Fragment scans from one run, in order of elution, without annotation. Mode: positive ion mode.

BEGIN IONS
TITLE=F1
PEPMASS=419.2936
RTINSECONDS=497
89.0561 6
108.0944 6
109.0927 6
117.0925 5
123.1211 6
135.0828 9
138.0741 5
143.0843 14
152.0972 7
176.0882 5
190.9142 7
201.1202 6
215.1409 6
217.1322 8
226.8191 5
229.1591 6
258.8575 5
281.1914 6
282.1957 6
297.2240 5
311.2955 100
312.2998 23
400.3355 13
401.2772 5
401.3368 15
402.3333 5
417.3229 6
419.2982 9
END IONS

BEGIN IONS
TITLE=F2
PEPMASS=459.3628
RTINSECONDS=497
83.0844 8
89.0327 6
107.0827 5
121.0994 9
123.1207 9
133.0872 6
159.1222 6
166.0765 5
172.1196 7
175.1480 8
185.1389 5
187.1466 7
193.0487 5
203.1407 7
238.1765 7
265.2261 6
279.1618 5
283.2642 15
311.2932 100
312.2962 10
376.6530 5
379.8665 9
401.3320 11
433.3425 6
456.3599 5
457.3367 9
457.3819 16
457.4338 5
END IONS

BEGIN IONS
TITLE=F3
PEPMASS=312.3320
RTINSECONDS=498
83.0902 5
85.1006 1
88.0761 2
124.9987 2
125.0952 2
204.0999 2
205.1966 3
221.0868 2
227.1895 2
228.2346 2
246.8559 2
268.2969 4
270.1551 2
275.2663 1
293.2869 2
294.2895 2
303.2379 2
310.1474 3
310.2727 2
310.3122 3
312.3276 100
END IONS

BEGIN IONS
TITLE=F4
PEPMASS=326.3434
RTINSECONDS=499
88.0806 6
89.0614 6
116.0737 6
146.1053 4
147.1155 4
157.1473 5
159.0671 5
245.0854 3
252.9929 3
254.0417 3
265.0766 5
265.1262 3
270.1010 4
286.3217 4
310.3240 3
324.3290 6
326.3438 100
END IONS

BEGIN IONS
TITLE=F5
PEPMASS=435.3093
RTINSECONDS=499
98.9852 100
107.0858 5
116.9950 23
131.0866 7
146.1115 8
157.1072 10
164.9895 5
165.1255 6
184.1408 8
191.1437 4
197.0068 5
199.0007 9
213.0114 4
214.9834 5
222.1367 6
227.2006 5
247.0096 5
267.1724 6
283.9649 6
284.0869 6
297.2068 5
310.9886 5
311.2928 21
334.2182 6
357.2322 5
381.1719 6
433.3013 8
435.3075 33
END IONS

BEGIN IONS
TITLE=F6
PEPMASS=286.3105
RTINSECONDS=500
95.0866 2
123.1188 3
168.0918 3
233.9053 2
262.9009 2
267.2086 5
284.2975 17
284.3398 4
286.3121 100
END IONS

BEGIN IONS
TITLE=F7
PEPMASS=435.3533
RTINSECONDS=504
98.9855 100
100.9889 4
147.1140 4
163.1139 4
165.0945 8
167.0359 7
169.0866 4
179.0052 7
180.9874 8
189.0991 5
191.1078 6
194.9971 5
197.0117 8
198.9868 4
199.0129 5
201.1651 4
212.9695 4
214.9853 6
219.1744 4
223.2410 5
231.0197 4
234.0008 4
247.0071 5
249.0861 4
253.2847 4
304.1386 5
416.3500 4
433.3013 21
END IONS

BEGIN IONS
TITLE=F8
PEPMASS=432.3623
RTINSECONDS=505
81.0683 5
98.9857 20
109.1016 10
121.0657 3
127.1146 4
145.1016 3
151.0780 7
152.0833 13
164.0845 27
165.0887 10
166.0948 5
173.0939 5
176.0831 7
177.0928 3
189.0720 4
189.0949 7
190.1003 4
191.1081 83
192.1111 10
193.0863 4
194.9965 5
203.1077 4
403.3170 6
414.3543 7
415.3588 8
417.3683 3
429.2904 3
432.3602 100
END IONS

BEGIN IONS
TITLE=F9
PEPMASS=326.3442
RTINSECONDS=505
84.0833 4
87.0522 3
131.1059 3
174.9953 2
201.1671 2
251.1602 2
265.1728 2
271.3394 3
272.1797 2
284.2988 40
285.2691 1
285.2991 17
286.2115 3
286.3087 4
324.1707 2
324.2584 2
324.3291 4
324.3571 2
326.3459 100
END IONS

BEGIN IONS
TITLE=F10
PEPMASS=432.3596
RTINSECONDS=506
81.0711 3
98.9844 27
109.1041 5
110.1024 3
122.0717 3
149.0985 3
151.0764 12
152.0852 11
163.0801 4
164.0857 28
165.0908 13
166.0914 3
173.0924 3
176.0810 3
189.0912 16
189.1329 3
191.1084 100
192.1112 20
193.0890 3
203.1094 6
325.3114 6
414.3471 8
415.3552 7
416.3571 3
429.2838 3
430.3139 4
430.4095 3
432.3611 97
END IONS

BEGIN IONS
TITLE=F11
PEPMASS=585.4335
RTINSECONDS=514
95.0828 1
97.0641 2
112.1231 1
120.0942 1
123.0065 2
144.1094 2
145.0983 2
150.1382 2
185.1083 1
199.1694 4
217.1585 1
219.1152 1
219.1790 2
221.1585 2
227.2056 9
241.1779 1
255.2279 2
283.2683 3
311.2961 2
313.3118 1
563.5773 1
580.1238 2
582.4005 13
582.9014 10
583.4014 6
583.5098 3
583.9134 3
585.4337 100
END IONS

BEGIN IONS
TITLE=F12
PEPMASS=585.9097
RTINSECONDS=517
83.0859 4
89.0584 2
109.1027 3
117.0921 2
121.1044 5
139.1484 2
199.1663 2
227.2018 100
228.2069 13
229.2048 3
247.1759 3
255.2255 3
258.1887 2
271.2149 4
279.6942 3
309.2775 5
311.2931 3
312.3019 3
503.5688 3
577.4003 3
582.4029 4
582.8479 3
582.9095 6
583.4196 9
583.5051 4
583.9503 4
584.3766 3
585.9089 14
END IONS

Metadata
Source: Homo sapiens
MS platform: maXis
Study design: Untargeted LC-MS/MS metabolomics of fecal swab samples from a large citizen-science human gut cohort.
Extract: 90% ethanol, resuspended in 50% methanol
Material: feces
Clinical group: unhealthy (not otherwise specified)
Dataset: AmericanGut3K dataset
Repository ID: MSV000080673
